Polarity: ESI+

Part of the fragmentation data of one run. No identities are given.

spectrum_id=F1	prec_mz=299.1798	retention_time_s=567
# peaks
(81.0690 676)
(90.9786 655)
(111.1145 942)
(137.1298 512)
(169.0306 615)
(171.0638 471)
(180.9783 533)
(195.1032 369)
(254.1886 492)
(273.1652 328)
(279.2267 410)
(283.1708 1413)
(284.1769 430)
(293.9883 471)
(297.1485 451)
(299.1834 9999)

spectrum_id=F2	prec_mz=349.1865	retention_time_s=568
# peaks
(173.1286 438)
(181.0965 666)
(236.9921 458)
(283.1140 562)
(291.1546 521)
(291.1936 521)
(330.1729 542)
(333.1729 396)
(334.2032 458)
(349.1826 9999)

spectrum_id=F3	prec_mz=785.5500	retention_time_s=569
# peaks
(81.0390 1243)
(117.0862 1791)
(137.1196 1691)
(185.1132 2785)
(187.0739 1392)
(224.1683 1641)
(233.1748 2089)
(256.9031 1144)
(279.0614 1095)
(281.1335 1095)
(283.1347 1541)
(292.2131 1343)
(298.6949 1840)
(306.2061 1392)
(390.0882 1243)
(426.2944 1592)
(444.9712 1293)
(466.2964 1592)
(501.2703 1492)
(505.3315 1095)
(529.3455 1293)
(596.2871 1243)
(600.4481 1691)
(615.2572 1443)
(658.1066 1144)
(693.4728 1193)
(719.0161 1343)
(726.4819 1193)
(773.5753 1541)
(781.5522 1293)
(782.1424 1443)
(783.1970 1990)
(783.2648 1293)
(783.6099 2635)
(783.8428 1144)
(785.5492 9999)

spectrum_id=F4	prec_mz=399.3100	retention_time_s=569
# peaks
(101.0948 499)
(115.9665 472)
(116.9616 551)
(135.9698 525)
(151.0784 499)
(181.1027 499)
(190.8939 735)
(239.0888 420)
(273.2034 656)
(284.8138 499)
(294.9778 1050)
(295.1491 577)
(331.2598 866)
(352.1313 525)
(355.1180 682)
(361.2541 551)
(378.2680 761)
(397.1882 709)
(397.3701 551)
(399.3072 9999)

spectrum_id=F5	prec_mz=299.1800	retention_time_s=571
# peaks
(89.0590 4258)
(135.0434 5746)
(174.1035 5746)
(189.1602 4682)
(192.1124 6385)
(226.9043 4043)
(233.1880 5746)
(239.1201 5321)
(239.1532 9999)
(258.1280 4682)
(283.1724 3619)

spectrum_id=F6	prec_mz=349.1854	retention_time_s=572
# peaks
(89.0613 293)
(229.0858 278)
(249.0068 278)
(249.1461 386)
(251.1369 355)
(257.1517 355)
(283.1560 309)
(305.2161 370)
(325.1025 262)
(333.2038 324)
(336.2812 278)
(336.7269 262)
(347.1579 324)
(349.1876 9999)

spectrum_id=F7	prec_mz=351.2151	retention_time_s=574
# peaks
(123.0715 436)
(125.0167 666)
(133.0407 513)
(161.0937 410)
(175.0280 615)
(181.0787 590)
(184.9791 513)
(236.1437 590)
(261.1198 615)
(291.1960 641)
(332.1987 692)
(349.1784 9999)
(349.2427 1205)
(351.2165 4204)

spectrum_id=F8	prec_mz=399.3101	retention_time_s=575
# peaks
(89.0632 570)
(115.9619 1036)
(117.9607 803)
(123.0399 596)
(126.9550 492)
(136.9533 674)
(147.9503 751)
(163.9571 466)
(171.0628 570)
(184.1318 699)
(190.8976 855)
(208.9322 492)
(211.8682 596)
(212.9117 492)
(213.1135 699)
(217.0740 725)
(233.0266 777)
(283.1697 570)
(299.2081 440)
(304.0295 466)
(331.9552 881)
(339.2065 414)
(357.9846 492)
(358.1866 751)
(368.9887 596)
(375.9499 674)
(377.9972 829)
(394.9522 440)
(397.1786 544)
(397.2896 1399)
(397.3337 570)
(399.3070 9999)

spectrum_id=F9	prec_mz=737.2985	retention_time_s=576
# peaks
(205.1163 888)
(236.1807 921)
(264.1685 1217)
(279.8599 1151)
(280.8852 789)
(331.1882 691)
(337.1175 724)
(344.9989 691)
(389.0218 658)
(401.2417 1184)
(407.3597 658)
(416.2702 888)
(422.3148 658)
(434.9453 1118)
(446.2441 658)
(475.2716 625)
(484.3181 724)
(517.6685 724)
(569.3815 9999)
(570.3877 2335)
(589.8276 691)
(611.4204 658)
(621.4080 1118)
(640.3820 724)
(645.4133 789)
(678.1287 1250)
(695.3886 625)
(695.7259 789)
(706.4683 822)
(720.7363 789)
(727.8344 724)
(733.5372 2007)
(734.0409 1481)
(735.2976 1020)
(735.5103 691)
(735.5933 691)

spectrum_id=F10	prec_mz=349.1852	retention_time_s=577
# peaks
(80.9477 269)
(99.0798 234)
(123.0453 222)
(152.9851 211)
(163.0728 409)
(172.1004 257)
(221.0795 444)
(224.1144 304)
(258.1532 292)
(278.1122 187)
(278.9827 246)
(321.0301 222)
(333.2113 281)
(347.1601 702)
(347.2631 199)
(349.1815 9999)

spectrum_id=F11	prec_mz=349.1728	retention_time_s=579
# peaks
(179.0645 5000)
(181.0428 4808)
(189.9800 4037)
(195.0974 4037)
(242.1139 4616)
(290.9520 4421)
(291.1612 5575)
(295.1530 3270)
(299.0127 3846)
(304.2657 5383)
(308.9138 4616)
(314.9609 5962)
(347.1433 3462)
(347.1823 9999)
(347.2926 4037)

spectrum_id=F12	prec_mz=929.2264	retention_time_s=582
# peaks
(184.8903 969)
(211.1186 918)
(223.0516 1250)
(225.0392 1454)
(281.0606 714)
(285.0060 1301)
(297.0803 816)
(297.1241 638)
(299.0730 1352)
(337.1700 688)
(337.2487 688)
(355.0689 3623)
(356.0733 1020)
(357.0666 1097)
(359.0284 765)
(360.0278 1276)
(371.1037 2168)
(371.1377 867)
(372.0955 2373)
(373.0907 893)
(375.0834 688)
(381.2398 791)
(417.0664 816)
(422.9788 1097)
(429.0951 1632)
(445.1211 1990)
(491.0765 714)
(578.1318 663)
(591.0680 714)
(664.4110 663)
(849.4747 918)
(895.2707 893)
(906.4667 842)
(926.2610 1505)
(927.2454 893)
(929.2223 9999)

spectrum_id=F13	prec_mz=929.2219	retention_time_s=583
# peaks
(89.0601 1000)
(100.0838 833)
(115.0782 867)
(190.8889 1700)
(215.0246 933)
(225.0694 1400)
(246.1002 833)
(267.9932 900)
(285.0067 2167)
(299.0520 1133)
(299.0769 1367)
(300.0719 867)
(344.0139 833)
(355.0622 2267)
(356.0749 1300)
(357.0684 1666)
(359.0354 1666)
(360.0266 1733)
(364.0603 1200)
(371.1002 2099)
(373.0974 1333)
(375.2307 900)
(376.1028 867)
(380.2390 1100)
(430.0789 1000)
(445.1187 2500)
(471.0298 1033)
(599.1379 1100)
(644.8648 900)
(870.9153 1367)
(870.9555 1000)
(871.2813 1600)
(880.6038 967)
(925.3051 933)
(927.6667 1200)
(929.2278 9999)

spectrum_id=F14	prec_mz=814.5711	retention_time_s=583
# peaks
(123.0405 727)
(162.9061 727)
(169.0505 727)
(210.1478 637)
(217.1033 818)
(228.8181 1000)
(233.1760 1697)
(253.1055 637)
(263.0284 637)
(281.0911 697)
(306.2155 788)
(331.1465 848)
(338.8039 666)
(341.0026 788)
(343.7769 909)
(349.2522 879)
(387.1508 727)
(409.2706 848)
(409.7741 727)
(438.2888 970)
(467.3055 939)
(468.2974 879)
(482.9606 757)
(496.8580 939)
(519.3124 818)
(553.3543 788)
(583.3804 697)
(583.8907 1394)
(635.4407 666)
(676.9658 727)
(771.5493 666)
(786.5210 848)
(795.5526 666)
(812.0880 788)
(812.5996 1637)
(814.5771 9999)

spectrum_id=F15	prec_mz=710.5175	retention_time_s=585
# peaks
(157.1212 1092)
(171.0012 861)
(190.9028 729)
(208.9110 1821)
(216.9592 1059)
(223.0934 1092)
(224.1682 1092)
(241.1484 828)
(247.8215 960)
(265.1790 1092)
(278.9350 828)
(287.1919 1159)
(358.9148 762)
(400.3151 994)
(407.2862 729)
(458.3000 795)
(543.2769 927)
(555.8715 729)
(557.3746 994)
(563.3708 861)
(568.0709 729)
(571.8982 960)
(621.9492 1159)
(681.4730 1027)
(705.5018 1059)
(706.7302 828)
(707.3365 1192)
(707.4802 795)
(708.0691 894)
(708.4501 695)
(708.5458 2450)
(708.7116 960)
(710.5266 9999)

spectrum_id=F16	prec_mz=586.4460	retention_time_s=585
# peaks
(80.9495 2099)
(115.0728 699)
(124.9983 787)
(147.1159 612)
(175.0392 904)
(181.9449 787)
(209.0778 758)
(211.0945 671)
(216.0354 641)
(245.9200 671)
(247.0332 612)
(248.8599 699)
(249.8643 962)
(251.1199 699)
(287.0544 671)
(287.9415 699)
(305.7612 845)
(317.1757 671)
(319.1856 1078)
(342.2234 641)
(344.8940 1050)
(355.9431 875)
(370.8766 641)
(373.9255 641)
(401.1291 729)
(455.9714 699)
(456.9838 816)
(528.1711 816)
(541.2678 671)
(557.9718 729)
(558.0091 1224)
(559.0097 933)
(583.3861 758)
(584.3634 671)
(584.5596 729)
(586.4434 9999)

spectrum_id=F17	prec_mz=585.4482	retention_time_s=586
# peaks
(80.9511 700)
(90.9761 564)
(99.1176 406)
(132.9843 384)
(147.0504 700)
(156.9417 406)
(173.0816 519)
(175.0582 542)
(181.0816 564)
(185.9392 429)
(190.9059 767)
(195.0793 519)
(222.1071 384)
(233.1853 745)
(241.0476 429)
(245.9570 451)
(249.1043 429)
(252.9088 609)
(253.2869 474)
(254.0972 542)
(267.0988 812)
(274.1449 429)
(298.9865 496)
(301.1265 542)
(378.8153 564)
(382.9689 451)
(420.9858 745)
(500.2388 474)
(530.4150 745)
(558.0178 1310)
(559.0231 1038)
(583.0479 406)
(583.2339 406)
(583.3611 835)
(583.4369 587)
(585.4557 9999)

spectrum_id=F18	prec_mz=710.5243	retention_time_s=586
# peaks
(99.0779 975)
(115.0825 701)
(117.0900 671)
(143.9760 854)
(190.8988 1494)
(203.0602 1280)
(204.0783 1036)
(215.1508 975)
(239.0838 762)
(244.1580 762)
(266.1706 1128)
(315.0039 701)
(335.1362 671)
(351.2025 1067)
(369.1185 762)
(370.8880 671)
(380.7583 1372)
(392.9804 701)
(434.1853 732)
(435.2323 945)
(438.7727 793)
(474.6556 975)
(496.3317 732)
(514.8527 1189)
(515.5140 762)
(547.0804 823)
(550.7037 671)
(600.9034 793)
(611.0334 762)
(641.4359 1067)
(665.4612 671)
(669.6145 1311)
(689.1741 671)
(696.5139 701)
(707.2243 915)
(710.5177 9999)

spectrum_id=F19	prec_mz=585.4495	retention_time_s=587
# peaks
(80.9448 348)
(82.9441 328)
(101.0671 307)
(123.0530 369)
(155.1812 184)
(173.0793 471)
(184.8929 246)
(190.8985 195)
(203.0715 379)
(231.0540 236)
(238.1102 195)
(248.8608 205)
(259.0883 225)
(263.1822 297)
(269.0217 184)
(325.0565 328)
(331.1855 215)
(332.9523 318)
(353.1134 328)
(353.8563 225)
(357.0125 225)
(361.2013 522)
(383.1717 195)
(416.7657 246)
(417.0289 184)
(458.7377 328)
(465.2636 205)
(470.2147 184)
(529.3535 195)
(529.3934 369)
(531.4794 195)
(545.0172 205)
(558.0158 881)
(559.3113 277)
(576.5128 359)
(585.4500 9999)

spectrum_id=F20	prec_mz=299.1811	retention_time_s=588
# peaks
(129.9812 881)
(133.0915 723)
(142.9957 566)
(163.0859 723)
(230.8803 786)
(251.2198 1037)
(253.1777 723)
(283.1711 660)
(297.1670 1730)
(297.1931 629)
(299.1825 9999)

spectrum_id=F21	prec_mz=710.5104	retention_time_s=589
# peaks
(89.0570 4557)
(99.0827 4410)
(203.0356 4115)
(203.0550 4115)
(242.1109 5142)
(267.1795 4410)
(284.9279 6322)
(293.1436 4262)
(293.1941 4852)
(328.1438 4410)
(334.8232 4410)
(336.7231 4852)
(351.2110 3822)
(351.8909 4705)
(365.7485 4852)
(403.2783 5290)
(415.9351 5437)
(484.3568 4557)
(493.6656 5290)
(519.3035 3970)
(530.2807 4410)
(583.9026 5000)
(604.0790 3822)
(633.4564 3822)
(648.7540 5437)
(666.1996 4262)
(679.4633 5290)
(692.4593 4115)
(706.4754 4262)
(708.3675 4410)
(708.4734 9999)

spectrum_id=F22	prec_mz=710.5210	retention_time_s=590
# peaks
(79.0670 636)
(81.0327 616)
(99.0778 775)
(115.0708 795)
(119.0146 596)
(157.1073 656)
(190.9017 835)
(191.8990 557)
(196.1395 716)
(220.9020 497)
(225.1692 696)
(233.1724 994)
(244.1615 596)
(261.1313 497)
(302.2174 656)
(320.7956 537)
(323.1386 497)
(325.2221 716)
(351.2350 696)
(409.7820 676)
(455.8195 656)
(496.3305 616)
(497.0493 497)
(511.8238 537)
(541.0315 756)
(621.0630 517)
(641.9533 557)
(663.4089 636)
(706.7238 934)
(706.9651 914)
(707.2158 656)
(708.8226 596)
(708.9922 855)
(710.5259 9999)

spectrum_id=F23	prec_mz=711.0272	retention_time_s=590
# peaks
(87.0432 792)
(108.0850 1098)
(131.1051 945)
(173.0926 853)
(186.1227 1646)
(233.1783 1219)
(307.9497 975)
(313.7520 884)
(317.1223 853)
(318.9561 1280)
(329.9551 1098)
(395.0190 945)
(423.7846 1098)
(435.2780 1067)
(461.0312 823)
(525.3469 914)
(540.8693 1098)
(604.4330 792)
(605.7333 1098)
(641.9292 914)
(662.8399 792)
(704.1140 823)
(704.9393 945)
(705.1776 884)
(706.0929 853)
(707.4794 975)
(707.8124 792)
(708.2339 1219)
(708.7543 1098)
(708.9940 1310)
(709.4808 3719)
(711.0269 9999)

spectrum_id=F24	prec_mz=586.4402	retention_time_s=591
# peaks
(80.9473 225)
(90.9774 225)
(121.0206 300)
(125.0828 247)
(127.1343 289)
(155.0629 311)
(190.9037 279)
(192.0625 289)
(196.0724 343)
(197.0586 247)
(198.1282 257)
(200.8510 225)
(203.0527 311)
(223.1352 354)
(232.9919 311)
(244.9260 257)
(256.9323 279)
(269.0137 300)
(280.2712 289)
(315.0070 311)
(349.1888 461)
(355.3672 236)
(414.0036 236)
(440.0378 236)
(455.9777 311)
(463.2718 247)
(483.2158 343)
(483.3728 364)
(504.9127 236)
(527.2611 311)
(547.0388 322)
(558.5994 257)
(563.5533 247)
(583.2689 236)
(584.3602 236)
(586.4420 9999)

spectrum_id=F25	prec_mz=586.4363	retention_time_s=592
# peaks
(82.9474 410)
(148.9824 282)
(155.1780 359)
(167.1528 307)
(197.0793 320)
(215.0669 269)
(216.9203 538)
(233.1593 359)
(235.1354 410)
(246.9347 294)
(248.8613 640)
(249.1400 538)
(253.2912 346)
(282.1425 320)
(283.1198 448)
(308.1450 320)
(309.1668 294)
(311.1625 320)
(334.9853 371)
(336.1851 269)
(347.3280 307)
(389.2649 384)
(413.3904 282)
(413.4185 269)
(416.2006 333)
(417.9730 333)
(452.2352 269)
(460.9908 423)
(483.0696 333)
(530.4221 282)
(532.4496 294)
(548.5079 269)
(558.0198 499)
(584.0069 256)
(586.4448 9999)

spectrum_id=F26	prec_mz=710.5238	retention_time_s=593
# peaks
(108.0847 689)
(132.1054 590)
(137.1066 1200)
(145.1361 649)
(175.1330 787)
(191.0527 590)
(196.1379 964)
(197.0884 590)
(203.0535 964)
(221.0765 610)
(225.1461 984)
(231.0469 590)
(322.7224 1004)
(371.2426 571)
(376.2800 669)
(384.7712 709)
(431.2726 689)
(446.3605 728)
(450.2877 748)
(454.9596 728)
(484.9938 787)
(495.2664 610)
(539.0422 590)
(545.0282 768)
(557.4363 551)
(640.5584 551)
(642.2737 590)
(690.4178 886)
(705.3847 649)
(706.9749 2480)
(707.1499 1299)
(707.2219 1496)
(708.0399 748)
(710.5207 9999)

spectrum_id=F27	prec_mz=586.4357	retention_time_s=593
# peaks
(119.0782 382)
(123.1208 424)
(133.0882 616)
(137.0491 382)
(177.0204 424)
(190.9090 616)
(198.0151 403)
(245.9326 403)
(247.0880 446)
(248.9061 552)
(248.9838 531)
(272.1443 403)
(283.0880 510)
(300.9364 382)
(321.2340 658)
(324.1885 403)
(325.1419 764)
(326.9567 573)
(331.9495 446)
(352.9418 467)
(355.1541 510)
(407.8608 382)
(419.8045 743)
(445.2127 637)
(473.0370 510)
(514.4971 616)
(543.0205 446)
(545.1899 403)
(572.4147 446)
(575.9465 467)
(583.3416 531)
(583.3698 552)
(583.9552 382)
(584.0122 1104)
(584.4981 467)
(586.4349 9999)

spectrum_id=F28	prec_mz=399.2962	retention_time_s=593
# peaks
(115.9637 8786)
(117.9589 5758)
(117.9739 9089)
(130.9742 5758)
(131.9750 6360)
(133.9786 5454)
(149.9469 5151)
(187.0070 6360)
(203.9635 9999)
(211.9026 8180)
(218.9601 4848)
(234.1171 5758)
(245.9367 7573)
(249.9636 7876)
(251.1217 5151)
(263.1240 9089)
(269.1054 7270)
(277.1145 5151)
(306.9772 5758)
(353.9537 6057)
(361.0194 7876)
(373.9799 5151)
(391.9662 5454)
(395.9632 6663)
(397.2681 5758)

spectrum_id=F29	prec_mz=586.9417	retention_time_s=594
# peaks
(137.0573 780)
(139.0452 534)
(165.1626 431)
(197.2266 554)
(203.0451 636)
(217.1094 616)
(233.1235 534)
(245.0006 472)
(251.1190 369)
(251.1630 636)
(287.1508 513)
(309.1501 369)
(352.9499 472)
(396.8265 451)
(445.2728 554)
(495.9948 349)
(519.1122 431)
(538.7877 369)
(558.0223 1006)
(571.8192 431)
(584.3809 369)
(584.4733 410)
(585.3730 472)
(585.4377 369)
(586.9431 9999)

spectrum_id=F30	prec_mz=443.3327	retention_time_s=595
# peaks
(95.0477 514)
(103.0596 617)
(165.0510 643)
(179.1028 540)
(181.0527 463)
(181.9915 591)
(259.0282 591)
(267.1502 565)
(275.1202 514)
(275.1822 411)
(281.1313 463)
(295.1222 565)
(310.9330 463)
(333.2029 411)
(377.1801 797)
(383.1687 771)
(386.9180 565)
(400.9941 463)
(423.1846 463)
(423.3115 540)
(441.2013 1465)
(441.2693 1028)
(441.3186 1620)
(443.3329 9999)

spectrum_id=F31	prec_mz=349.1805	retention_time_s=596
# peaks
(264.9056 3958)
(271.1310 5206)
(291.1572 9999)
(293.1799 6457)
(305.1685 5206)
(317.1730 3334)
(343.9893 6041)
(346.2814 6667)
(347.1180 4374)
(347.1759 6041)

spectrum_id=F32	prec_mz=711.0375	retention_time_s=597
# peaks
(133.9866 5601)
(157.1168 4400)
(166.1276 5200)
(186.8922 5200)
(188.0921 6002)
(270.1077 4603)
(277.0606 4603)
(373.2139 5200)
(379.2404 6599)
(395.0103 8800)
(411.2776 6599)
(446.0627 4202)
(449.8534 5200)
(487.0523 5401)
(495.8253 6203)
(522.6573 5200)
(563.3807 4603)
(575.8759 4202)
(590.3892 5401)
(641.0387 4603)
(662.5605 4603)
(688.0407 6800)
(688.7884 5200)
(690.8055 4603)
(690.9420 4603)
(706.2064 4603)
(707.9873 4202)
(708.0201 5802)
(708.9734 5401)
(709.3770 4799)
(709.4875 9999)

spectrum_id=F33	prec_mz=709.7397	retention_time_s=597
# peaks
(108.0854 1211)
(117.0956 1875)
(139.0730 1250)
(166.0957 1601)
(201.0453 1484)
(203.0493 1250)
(210.9004 1094)
(215.1462 1250)
(244.1659 1484)
(267.8476 1250)
(273.1839 1211)
(291.2233 1601)
(295.1796 1250)
(296.1788 1289)
(310.9432 1680)
(342.2177 1211)
(365.9927 1172)
(398.2961 1250)
(438.2907 1250)
(694.9767 1367)
(706.1508 1562)
(706.4817 4531)
(706.7240 4531)
(706.8133 1797)
(706.9750 5234)
(707.1835 2031)
(707.2460 1133)
(707.3356 1758)
(708.0449 2109)
(708.1567 2148)
(709.7372 9999)

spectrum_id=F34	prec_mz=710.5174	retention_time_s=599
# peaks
(117.0772 881)
(130.0963 1457)
(186.1194 1254)
(215.1745 814)
(228.8182 1084)
(247.0996 949)
(272.1926 847)
(305.1766 983)
(307.9499 1254)
(376.9001 915)
(379.1798 1661)
(402.1859 847)
(402.2573 1051)
(495.2780 1728)
(541.0968 915)
(545.2525 983)
(607.3903 1322)
(609.6248 1119)
(613.9230 847)
(663.2224 1119)
(663.3825 983)
(665.9552 1220)
(670.4667 847)
(679.4621 1492)
(684.4188 1084)
(706.8046 1322)
(706.9935 3051)
(707.2295 1797)
(708.4638 1254)
(708.9740 1017)
(710.5192 9999)

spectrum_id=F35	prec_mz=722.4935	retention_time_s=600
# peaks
(122.9356 328)
(195.8059 401)
(217.1059 522)
(273.1970 292)
(343.2387 377)
(346.9786 292)
(402.2664 401)
(439.2051 753)
(440.2140 352)
(474.3102 292)
(487.2255 316)
(495.2693 717)
(496.2192 364)
(496.2610 413)
(512.9970 340)
(551.3210 899)
(552.3260 802)
(557.7101 474)
(607.4008 656)
(609.7286 352)
(619.7396 316)
(641.9414 340)
(663.4126 352)
(663.4601 1130)
(664.4562 1518)
(670.2863 340)
(681.4634 389)
(684.9650 316)
(685.4359 9999)
(686.4412 2029)
(687.4444 304)
(698.9873 498)
(708.9744 292)
(719.4319 668)
(720.4156 364)
(720.8141 413)

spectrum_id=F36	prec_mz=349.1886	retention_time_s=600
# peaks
(98.9857 5454)
(115.9637 4772)
(149.0739 7047)
(153.0821 3864)
(162.0683 8184)
(207.0959 4319)
(237.1058 4319)
(238.1483 4772)
(249.0423 5454)
(282.8954 5454)
(290.0627 5909)
(300.9046 3637)
(301.2024 9999)
(347.1651 6137)
(347.2068 5909)

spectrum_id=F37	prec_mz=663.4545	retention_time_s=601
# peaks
(132.1027 495)
(216.0472 554)
(251.0039 554)
(305.0960 654)
(307.1130 871)
(326.0797 535)
(327.0811 1683)
(328.0775 515)
(347.2036 455)
(353.2410 554)
(380.1648 455)
(383.1338 614)
(383.2029 574)
(384.1451 633)
(385.1472 475)
(439.2070 2475)
(440.2128 772)
(467.2010 594)
(495.2642 6713)
(495.3118 713)
(496.2680 2356)
(497.2828 633)
(543.9966 574)
(551.3293 3584)
(552.3296 1346)
(552.4750 654)
(607.3955 3130)
(608.3923 1406)
(634.8216 554)
(659.4824 713)
(659.9915 2573)
(660.1906 554)
(660.4956 1584)
(660.9559 792)
(661.1286 713)
(663.4574 9999)

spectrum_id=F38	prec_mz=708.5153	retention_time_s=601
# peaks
(117.0932 4143)
(123.0446 3713)
(157.1210 3571)
(166.1275 3713)
(204.1078 4570)
(232.0671 5429)
(286.0665 4284)
(327.0798 6284)
(328.0808 4284)
(365.9975 4714)
(383.1362 5429)
(435.2843 7284)
(439.2031 5141)
(445.2821 3713)
(463.3018 3857)
(495.2594 6713)
(495.2948 4714)
(496.2624 4428)
(551.3248 3999)
(565.0536 4143)
(583.8841 3713)
(605.3873 3571)
(607.3922 3571)
(663.4557 8715)
(668.0327 5141)
(676.9281 4284)
(705.9721 5571)
(706.1147 4714)
(706.4807 7284)
(706.7327 9999)
(706.8255 3571)

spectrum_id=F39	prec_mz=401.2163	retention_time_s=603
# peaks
(115.9691 765)
(135.0066 539)
(153.9778 487)
(156.0053 504)
(191.1438 487)
(196.0708 383)
(253.0958 435)
(263.0505 643)
(264.0037 557)
(268.9973 452)
(279.0668 383)
(291.0822 417)
(319.9852 626)
(335.8693 435)
(343.1271 452)
(352.6814 3442)
(353.1848 1565)
(353.6847 661)
(354.1814 470)
(354.6811 522)
(357.9938 1148)
(361.6866 557)
(367.0162 417)
(368.0023 1721)
(368.9752 452)
(377.0046 1305)
(378.0062 3408)
(378.9950 643)
(383.1194 696)
(384.0345 487)
(386.9993 1218)
(389.7099 1774)
(390.2177 470)
(391.2133 609)
(399.1984 609)
(399.3081 9999)

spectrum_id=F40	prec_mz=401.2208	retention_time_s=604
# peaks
(115.9635 557)
(117.9566 1273)
(125.0225 981)
(134.0874 1061)
(149.9836 451)
(173.0757 690)
(191.1426 583)
(193.0723 424)
(203.0335 530)
(208.9213 583)
(221.0772 637)
(221.1139 610)
(222.0202 875)
(245.9808 478)
(265.9565 424)
(270.0000 478)
(322.1335 424)
(323.8244 478)
(334.8216 557)
(342.0170 690)
(345.2615 504)
(346.6653 690)
(352.6743 2785)
(353.1788 478)
(353.2702 504)
(354.6845 637)
(375.3180 478)
(376.9166 610)
(381.7277 796)
(389.7115 451)
(390.2096 1061)
(399.3096 9999)
(401.2238 1379)
